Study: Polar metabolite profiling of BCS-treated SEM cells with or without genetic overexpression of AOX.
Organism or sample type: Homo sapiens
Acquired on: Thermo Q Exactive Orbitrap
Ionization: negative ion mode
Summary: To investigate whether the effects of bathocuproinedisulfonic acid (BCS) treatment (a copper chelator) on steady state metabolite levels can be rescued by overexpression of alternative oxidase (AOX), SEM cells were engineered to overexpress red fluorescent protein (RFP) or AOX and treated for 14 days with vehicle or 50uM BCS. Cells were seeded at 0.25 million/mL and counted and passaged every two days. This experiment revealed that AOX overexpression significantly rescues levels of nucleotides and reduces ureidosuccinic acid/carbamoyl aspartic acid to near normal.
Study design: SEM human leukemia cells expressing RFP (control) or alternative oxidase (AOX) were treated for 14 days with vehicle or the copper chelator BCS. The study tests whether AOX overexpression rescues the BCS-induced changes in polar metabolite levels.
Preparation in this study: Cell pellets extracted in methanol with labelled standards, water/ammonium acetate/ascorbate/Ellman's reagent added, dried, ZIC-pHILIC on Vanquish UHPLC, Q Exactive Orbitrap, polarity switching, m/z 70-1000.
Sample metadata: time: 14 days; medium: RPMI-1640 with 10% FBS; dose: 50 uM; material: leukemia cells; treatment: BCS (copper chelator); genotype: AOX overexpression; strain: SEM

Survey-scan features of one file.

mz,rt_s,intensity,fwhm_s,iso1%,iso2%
486.940,112,2.0e5,6,-,-
227.997,112,1.7e5,7,-,-
275.007,112,1.6e5,5,-,-
439.112,112,1.5e5,9,-,-
318.998,113,4.7e5,8,-,-
792.543,114,9.2e5,13,55,-
212.002,114,6.1e5,12,-,-
798.253,114,5.2e5,9,-,-
799.256,114,4.9e5,6,-,-
205.160,114,4.4e5,15,-,-
844.576,114,3.7e5,15,-,-
832.987,114,3.6e5,7,-,-
269.212,114,3.2e5,6,-,-
210.041,114,3.2e5,15,-,-
336.327,114,2.8e5,11,-,-
308.990,114,2.7e5,12,-,-
261.996,114,2.6e5,7,-,-
506.979,114,2.4e5,12,-,-
241.181,114,1.6e5,9,-,-
698.560,114,1.6e5,4,-,-
247.170,114,1.3e5,6,-,-
252.481,115,1.3e5,9,-,-
821.579,115,9.5e5,25,47,-
193.008,115,3.4e5,13,-,-
213.186,115,3.1e5,9,-,-
228.023,115,3.1e5,4,-,-
251.483,115,3.1e5,9,-,-
338.106,115,2.2e5,13,-,-
768.556,115,2.1e5,19,-,-
223.134,115,2.1e5,6,-,-
182.028,115,1.9e5,6,-,-
248.080,115,1.8e5,7,-,-
267.160,115,1.8e5,6,-,-
195.139,115,1.7e5,7,-,-
354.102,115,1.7e5,7,-,-
379.212,115,1.6e5,6,-,-
234.158,115,1.3e5,5,-,-
393.022,116,7.0e5,10,-,-
528.273,116,2.2e5,7,-,-
226.009,116,1.2e5,6,-,-
456.973,117,1.0e6,10,20,35
143.108,117,1.0e6,19,-,-
197.987,117,9.6e5,39,11,-
349.978,117,7.0e5,9,-,-
239.060,117,5.3e5,10,-,-
269.139,117,4.5e5,7,28,-
223.028,117,3.9e5,12,-,-
794.556,117,3.5e5,9,38,-
551.957,117,3.0e5,9,-,-
422.012,117,1.5e5,4,-,-
307.155,117,1.4e5,6,-,-
673.485,117,8.8e4,18,-,-
295.155,117,7.6e4,6,-,-
249.150,118,3.2e5,12,-,-
639.901,118,2.8e5,12,27,-
402.021,118,1.7e5,6,-,-
763.566,118,1.1e6,16,44,17
850.616,118,1.2e5,24,-,-
356.118,118,1.2e5,7,-,-
378.023,118,8.6e4,3,-,-
279.233,118,7.0e4,3,-,-
832.575,118,6.5e4,13,-,-
258.008,119,3.6e5,7,-,-
503.973,119,2.2e5,10,-,-
253.144,119,2.1e5,9,-,-
255.160,119,1.0e5,9,-,-
529.276,119,7.0e4,7,-,-
552.959,119,5.4e4,7,-,-
257.981,120,8.9e5,3,-,-
185.155,120,5.8e5,12,-,-
350.985,120,5.3e5,10,-,-
860.616,120,3.9e5,15,54,-
216.124,120,2.4e5,9,-,-
213.150,120,2.4e5,9,-,-
332.974,120,2.3e5,12,-,-
616.474,120,1.9e5,11,-,-
211.134,120,1.9e5,10,-,-
270.171,120,1.1e5,6,-,-
243.196,120,9.4e4,6,-,-
478.293,120,6.7e4,9,-,-
381.950,120,6.4e4,4,-,-
477.080,121,8.2e4,8,-,-
483.169,121,4.9e4,6,-,-
226.181,121,4.0e5,10,14,-
480.309,121,1.8e5,8,31,-
499.100,121,1.6e5,9,-,-
209.155,121,1.3e5,10,-,-
169.098,121,9.6e4,71,-,-
215.129,121,8.0e4,18,-,-
183.139,121,7.4e4,13,-,-
761.550,121,7.3e4,6,-,-
386.934,121,6.3e4,6,-,-
464.315,121,6.1e4,6,-,-
332.984,122,2.8e5,9,-,-
376.973,122,2.1e5,9,-,-
500.277,122,1.2e5,9,28,-
355.966,122,6.7e4,9,-,-
356.959,122,2.2e5,9,14,-
262.064,122,2.0e5,9,21,39
485.084,122,1.1e5,7,20,-
515.990,122,8.2e4,7,-,-
227.038,122,7.5e4,6,-,-
273.134,122,6.4e4,6,-,-
804.581,122,5.8e4,10,-,-
127.040,122,5.6e4,7,-,-
300.181,122,5.2e4,6,-,-
376.992,122,5.1e4,4,-,-
498.289,124,5.4e5,9,32,-
584.358,124,4.1e5,8,38,7
591.944,124,2.1e5,8,29,18
212.012,124,8.0e5,7,9,31
270.207,124,5.7e5,7,22,-
354.962,124,5.5e5,9,-,-
166.040,124,2.1e5,9,-,-
199.134,124,2.0e5,18,-,-
163.113,124,1.2e5,21,-,-
153.092,124,1.0e5,21,-,-
93.019,124,8.8e4,41,-,-
149.097,124,8.1e4,9,-,-
437.267,124,8.0e4,9,-,-
306.994,124,7.7e4,7,-,-
93.001,124,7.5e4,19,-,-
161.046,124,6.1e4,9,-,-
227.093,124,5.4e4,14,-,-
92.025,124,4.8e4,10,-,-
225.113,124,4.8e4,13,-,-
482.254,125,3.1e5,15,50,-
221.082,125,2.8e5,6,-,-
582.342,125,1.4e5,9,29,-
301.011,125,8.4e4,9,-,-
240.160,125,7.6e4,9,-,-
667.192,125,6.2e4,6,37,-
256.155,125,6.0e4,6,-,-
201.113,125,3.9e5,10,-,-
177.092,125,2.6e5,10,-,-
149.010,125,2.3e5,10,-,-
74.007,125,1.9e5,6,-,-
318.968,125,1.6e5,9,-,-
249.171,125,1.1e5,18,-,-
215.165,125,1.0e5,10,-,-
303.948,125,9.4e4,8,-,-
323.035,125,8.7e4,6,-,-
728.563,125,8.5e4,27,-,-
255.114,125,7.9e4,6,-,-
241.108,125,6.5e4,15,-,-
287.223,125,6.1e4,10,-,-
171.060,125,5.9e4,6,-,-
257.139,125,4.9e4,15,-,-
315.197,125,4.9e4,9,-,-
279.044,127,2.3e5,7,7,-
362.957,127,1.2e5,9,-,-
483.259,127,7.4e4,12,61,-
556.327,127,2.7e5,8,34,8
256.192,127,2.2e5,7,-,-
471.069,127,1.4e5,9,23,-
155.108,127,1.3e5,21,-,-
169.123,127,1.1e5,19,-,-
211.098,127,1.0e5,42,-,-
227.129,127,9.6e4,21,-,-
139.076,127,7.4e4,48,-,-
446.898,127,6.5e4,9,-,-
282.021,127,6.1e4,6,-,-
970.727,127,5.3e4,16,-,-
292.992,127,5.2e4,3,-,-
769.562,127,5.0e4,12,-,-
873.610,127,4.9e4,6,-,-
575.996,128,2.5e5,3,-,-
396.960,128,1.7e5,3,-,-
577.993,128,1.1e5,7,-,-
259.985,128,9.7e4,4,-,-
238.128,128,7.1e4,5,-,-
263.023,128,5.5e4,7,-,-
426.937,128,5.3e4,6,-,-
257.981,128,6.2e5,3,-,-
214.018,128,5.6e5,7,-,-
168.984,128,2.2e5,7,-,-
184.018,128,1.9e5,12,-,-
344.027,128,1.3e5,9,-,-
155.071,128,1.3e5,42,-,-
170.985,128,1.2e5,7,-,-
185.987,128,1.1e5,9,-,-
114.020,128,8.6e4,39,-,-
463.064,128,7.9e4,9,-,-
364.991,128,7.8e4,7,-,-
409.236,128,7.2e4,10,-,-
201.077,128,5.3e4,9,-,-
110.991,128,4.9e4,6,-,-
136.040,130,1.7e5,22,-,-
307.112,130,1.6e5,7,15,-
141.092,130,1.4e5,25,-,-
214.181,130,1.3e5,9,-,-
154.006,130,1.2e5,7,-,-
873.676,130,8.1e4,24,-,-
182.009,130,7.7e4,27,-,-
213.077,130,7.3e4,18,-,-
123.902,130,5.7e4,7,-,-
167.071,130,5.3e4,13,-,-
302.061,130,5.0e4,7,-,-
224.039,131,1.9e5,6,-,-
268.028,131,8.5e4,6,-,-
289.932,131,8.1e4,6,-,-
465.018,131,8.0e4,7,33,-
393.981,131,6.4e5,7,17,7
197.996,131,5.1e5,9,-,-
182.038,131,4.0e5,9,12,29
185.118,131,2.4e5,21,-,-
199.993,131,1.7e5,9,-,-
285.219,131,1.5e5,6,18,-
349.992,131,9.9e4,6,-,-
225.991,131,8.4e4,6,-,-
113.024,131,7.6e4,13,-,-
103.040,131,7.5e4,7,-,-
187.007,131,6.3e4,7,-,-
260.493,131,5.9e4,9,-,-
489.025,131,5.5e4,6,-,-
321.001,133,9.2e4,7,-,-
346.051,133,7.9e4,10,-,-
517.989,133,7.9e4,9,31,57
241.192,133,6.0e4,7,-,-
521.993,133,5.2e4,6,-,-
438.991,133,5.1e4,15,-,-
465.145,133,4.8e4,9,-,-
448.307,133,5.6e5,7,25,3
295.898,133,3.7e5,9,12,34
312.055,133,2.1e5,8,18,-
874.622,133,6.6e4,15,-,-
244.028,133,5.6e4,4,-,-
198.954,133,5.5e4,9,-,-
201.150,133,5.1e4,10,-,-
413.064,134,3.6e5,6,20,9
366.063,134,2.7e5,6,18,5
322.073,134,2.2e5,6,16,-
170.028,134,8.2e4,26,-,-
299.044,134,6.7e4,19,-,-
127.040,134,5.7e4,9,-,-
258.921,134,5.5e4,12,-,-
154.015,134,5.3e4,10,-,-
126.905,134,5.0e4,6,-,-
235.061,134,4.9e4,6,-,-
681.047,136,9.6e4,6,39,-
96.977,136,9.0e4,19,-,-
268.065,136,6.6e4,9,-,-
111.045,136,6.1e4,19,-,-
514.284,137,1.4e5,6,36,-
171.103,137,9.0e5,15,11,-
157.087,137,3.9e5,63,-,-
122.007,137,3.2e5,14,-,-
318.985,137,2.4e5,6,14,-
449.048,137,2.0e5,5,18,-
179.055,137,1.8e5,23,-,-
145.087,137,1.7e5,10,-,-
185.028,137,1.6e5,7,-,-
150.020,137,1.6e5,6,-,-
175.098,137,1.3e5,6,-,-
187.134,137,1.1e5,9,-,-
207.012,137,1.1e5,7,-,-
149.042,137,1.0e5,21,-,-
547.956,137,9.2e4,7,-,-
746.564,137,9.1e4,30,-,-
161.046,137,6.4e4,6,-,-
123.008,137,6.0e4,10,-,-
130.017,137,5.9e4,7,-,-
274.000,137,5.8e4,6,-,-
561.970,139,2.5e5,7,19,12
277.029,139,6.2e5,4,11,-
279.992,139,6.1e5,4,12,-
276.011,139,5.9e5,6,26,-
197.012,139,4.8e5,6,-,-
206.004,139,4.6e5,4,-,-
178.984,139,3.3e5,9,-,-
257.981,139,2.3e5,6,-,-
163.076,139,2.2e5,7,-,-
277.010,139,2.2e5,4,36,-
241.085,139,1.8e5,3,-,-
176.035,139,1.6e5,6,-,-
127.076,139,1.4e5,46,-,-
112.986,139,1.4e5,27,-,-
154.087,139,1.3e5,9,-,-
423.965,139,1.2e5,4,-,-
270.044,139,1.1e5,4,-,-
173.082,139,1.1e5,66,-,-
178.981,139,1.1e5,9,-,-
285.126,139,9.9e4,4,-,-
172.958,139,9.8e4,12,-,-
425.081,139,9.7e4,3,-,-
381.092,139,7.5e4,4,-,-
553.030,139,6.9e4,4,-,-
197.082,139,6.6e4,21,-,-
241.108,139,6.3e4,4,-,-
229.108,139,6.1e4,4,-,-
225.113,139,6.0e4,4,-,-
152.035,139,5.9e4,23,-,-
336.996,139,5.6e4,9,-,-
250.054,139,5.0e4,6,-,-
527.973,139,4.9e4,4,-,-
443.038,140,3.0e5,4,19,-
560.993,140,2.1e5,3,-,-
258.171,140,1.5e5,6,10,-
529.997,140,1.2e5,5,13,-
545.973,140,1.1e5,6,57,-
480.974,140,8.1e4,6,-,-
244.155,140,7.2e4,3,-,-
315.181,140,5.2e4,6,-,-
399.048,140,5.2e4,4,-,-
214.145,140,1.0e6,4,-,-
143.980,140,6.8e5,6,-,-
126.996,140,5.9e5,6,-,-
490.881,140,4.4e5,4,-,-
173.118,140,4.0e5,6,-,-
183.103,140,3.7e5,7,-,-
256.155,140,3.4e5,3,10,-
306.985,140,2.9e5,7,-,-
515.981,140,2.9e5,4,19,-
185.082,140,2.5e5,59,-,-
187.098,140,2.0e5,26,-,-
646.987,140,2.0e5,4,27,7
169.087,140,1.9e5,66,-,-
199.098,140,1.6e5,39,-,-
549.950,140,1.6e5,3,32,-
237.052,140,1.6e5,3,-,-
165.067,140,1.5e5,6,-,-
254.698,140,1.3e5,4,39,-
302.990,140,1.3e5,4,-,-
237.134,140,1.3e5,4,-,-
421.017,140,1.3e5,4,-,-
159.103,140,1.2e5,41,-,-
232.024,140,1.2e5,4,-,-
242.013,140,1.1e5,3,-,-
142.986,140,1.1e5,7,-,-
526.165,140,9.5e4,4,-,-
149.061,140,9.3e4,4,-,-
125.097,140,9.3e4,30,-,-
215.093,140,8.9e4,19,-,-
464.302,140,8.7e4,4,-,-
201.077,140,8.5e4,12,-,-
373.992,140,8.0e4,5,-,-
156.983,140,7.2e4,7,-,-
117.056,140,6.9e4,36,-,-
435.033,140,6.7e4,15,-,-
461.041,140,6.2e4,5,-,-
167.108,140,6.2e4,24,-,-
514.672,140,6.1e4,5,53,-
522.237,140,5.3e4,11,76,-
229.959,140,5.2e4,4,-,-
519.068,142,6.3e5,7,30,10
394.965,142,6.2e5,6,18,10
260.029,142,5.2e5,6,31,-
577.123,142,9.0e4,6,37,-
346.980,142,5.2e4,8,-,-
131.071,142,1.5e5,44,-,-
536.095,142,1.2e5,6,34,-
541.050,142,9.8e4,5,17,-
429.022,142,8.8e4,6,16,-
243.160,142,7.8e4,6,-,-
230.986,142,5.6e4,33,-,-
348.978,142,5.0e4,8,-,-
258.921,143,9.4e4,12,-,-
125.061,143,7.3e4,45,-,-
167.038,143,6.9e4,17,-,-
722.516,143,5.1e4,8,-,-
93.034,145,3.3e5,21,-,-
146.025,145,9.6e4,45,-,-
116.035,145,7.5e4,48,-,-
213.150,145,7.4e4,20,-,-
169.123,145,5.6e4,14,-,-
178.928,146,1.3e5,18,-,-
112.988,146,1.0e5,42,-,-
148.945,146,8.3e4,18,-,-
151.001,146,5.8e4,14,-,-
148.987,148,2.0e5,11,-,-
172.991,148,1.3e5,11,-,-
113.061,148,8.7e4,38,-,-
127.040,148,6.5e4,32,-,-
154.015,148,5.5e4,9,-,-
115.004,149,8.5e4,38,-,-
86.025,149,6.0e4,8,-,-
178.984,151,4.3e5,24,-,-
110.025,151,1.5e5,105,-,-
137.024,151,1.3e5,32,-,-
151.981,152,1.4e5,21,-,-
96.977,152,7.7e4,14,-,-
171.012,152,6.5e4,11,-,-
133.087,152,6.0e4,18,-,-
290.990,152,4.9e4,8,-,-
396.947,154,6.8e4,14,-,-
179.003,154,2.9e5,51,-,-
182.987,154,1.7e5,17,-,-
136.017,154,8.8e4,15,-,-
100.985,154,7.4e4,47,-,-
605.970,154,7.2e4,15,-,-
293.196,154,6.4e4,5,-,-
462.994,154,5.7e4,5,-,-
768.556,154,5.5e4,6,-,-
191.020,154,5.2e4,6,-,-
148.988,156,2.3e5,12,-,-
93.001,156,9.7e4,30,-,-
187.061,156,9.4e4,41,-,-
200.174,156,8.9e4,50,-,-
170.991,156,8.4e4,38,-,-
139.994,156,7.4e4,18,-,-
